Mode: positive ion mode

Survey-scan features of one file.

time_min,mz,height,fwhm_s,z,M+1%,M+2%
15.67,507.239,9.1e1,7,-,-,-
15.67,552.513,8.8e1,21,-,-,-
15.68,571.355,1.0e3,4,1,37,10
15.68,531.373,2.6e2,4,-,-,-
15.70,937.504,1.0e2,12,1,46,-
15.70,592.542,8.3e1,5,-,-,-
15.78,397.191,1.4e2,4,-,-,-
15.78,975.487,9.6e1,3,1,59,-
15.78,578.523,9.3e1,18,-,-,-
15.78,354.180,8.6e1,4,-,-,-
15.78,592.532,8.5e1,6,-,-,-
15.79,395.200,3.2e2,5,-,-,-
15.83,566.522,9.5e1,13,-,-,-
15.84,604.533,8.4e1,10,-,-,-
15.85,552.509,8.8e1,14,-,-,-
15.86,711.411,5.9e2,5,1,41,-
15.91,737.421,2.1e2,4,1,49,-
15.91,592.538,1.0e2,46,-,-,-
15.92,564.504,9.1e1,3,-,-,-
15.93,606.550,9.2e1,36,-,-,-
15.94,813.443,4.6e2,7,1,51,15
15.96,285.287,2.2e2,4,-,-,-
15.97,284.279,8.1e2,3,-,-,-
15.99,599.370,1.8e2,3,-,-,-
15.99,601.378,1.1e2,3,-,-,-
16.00,600.378,1.7e2,5,-,-,-
16.00,617.376,9.2e1,4,1,49,-
16.00,250.172,8.2e1,3,-,-,-
16.01,665.336,1.3e2,3,-,-,-
16.02,310.273,2.1e3,3,-,-,-
16.02,367.264,7.4e2,3,1,27,-
16.02,349.255,2.0e2,4,-,-,-
16.02,389.247,1.3e2,3,1,30,-
16.02,620.566,1.2e2,28,-,-,-
16.03,311.293,1.3e3,3,1,21,-
16.03,293.272,2.3e2,5,-,-,-
16.03,619.565,1.2e2,3,-,-,-
16.05,901.473,1.4e2,4,1,64,-
16.05,222.144,1.0e2,4,-,-,-
16.08,811.438,1.1e2,4,1,44,-
16.12,578.524,9.2e1,16,-,-,-
16.13,606.557,8.4e1,9,-,-,-
16.18,336.303,1.3e3,3,-,-,-
16.18,337.312,4.2e2,3,-,-,-
16.18,319.284,3.6e2,3,1,28,-
16.18,290.200,9.9e1,5,-,-,-
16.18,338.320,8.3e1,3,-,-,-
16.23,606.555,8.5e1,20,-,-,-
16.24,540.314,1.1e2,4,2,53,-
16.25,566.522,8.9e1,15,-,-,-
16.25,633.103,8.7e1,3,1,61,-
16.26,594.552,9.7e1,49,1,50,-
16.26,518.303,9.5e1,5,2,60,-
16.35,578.528,8.8e1,7,-,-,-
16.36,881.549,1.3e2,5,1,57,-
16.38,580.538,9.0e1,42,-,-,-
16.38,620.564,8.6e1,26,-,-,-
16.38,608.565,8.5e1,62,-,-,-
16.40,837.528,1.9e2,3,1,49,-
16.41,568.533,8.6e1,9,-,-,-
16.43,793.500,2.1e2,4,1,45,11
16.45,610.142,1.8e2,11,1,63,57
16.46,749.484,2.0e2,4,1,44,-
16.49,705.457,1.8e2,3,1,41,-
16.49,700.506,1.3e2,3,-,-,-
16.49,813.455,8.2e1,5,-,-,-
16.52,929.513,8.5e1,4,-,-,-
16.53,324.311,1.9e2,4,1,30,-
16.56,578.520,8.7e1,20,-,-,-
16.57,573.396,1.4e2,3,1,32,-
16.60,101.075,1.5e2,70,-,-,-
16.60,529.367,1.4e2,3,-,-,-
16.62,485.344,1.1e2,4,-,-,-
16.65,413.238,1.6e3,4,-,-,-
16.65,391.261,6.6e2,3,-,-,-
16.65,414.247,5.0e2,4,1,19,-
16.65,803.476,4.2e2,4,1,56,-
16.65,149.024,1.9e2,4,-,-,-
16.66,392.271,1.8e2,4,-,-,-
16.68,393.276,3.3e2,3,1,29,-
16.79,541.084,5.9e2,5,1,52,40
16.79,550.144,9.4e1,6,-,-,-
16.80,536.127,1.2e3,5,1,52,39
16.80,540.124,8.2e1,4,-,-,-
16.92,606.551,8.5e1,12,-,-,-
16.96,957.476,3.3e2,3,1,60,-
16.98,321.300,7.4e2,5,1,31,-
16.99,338.284,2.7e3,2,-,-,-
16.99,341.660,9.3e1,3,-,-,-
17.00,675.623,4.3e3,3,1,49,13
17.00,338.860,1.7e3,3,-,-,-
17.00,340.012,9.5e2,4,-,-,-
17.00,338.758,8.6e2,3,-,-,-
17.00,339.867,6.6e2,3,-,-,-
17.00,340.765,5.8e2,4,-,-,-
17.00,406.304,5.2e2,4,-,-,-
17.00,339.636,4.5e2,4,-,-,-
17.00,340.151,3.3e2,3,-,-,-
17.00,341.283,2.9e2,3,-,-,-
17.00,340.911,2.7e2,3,-,-,-
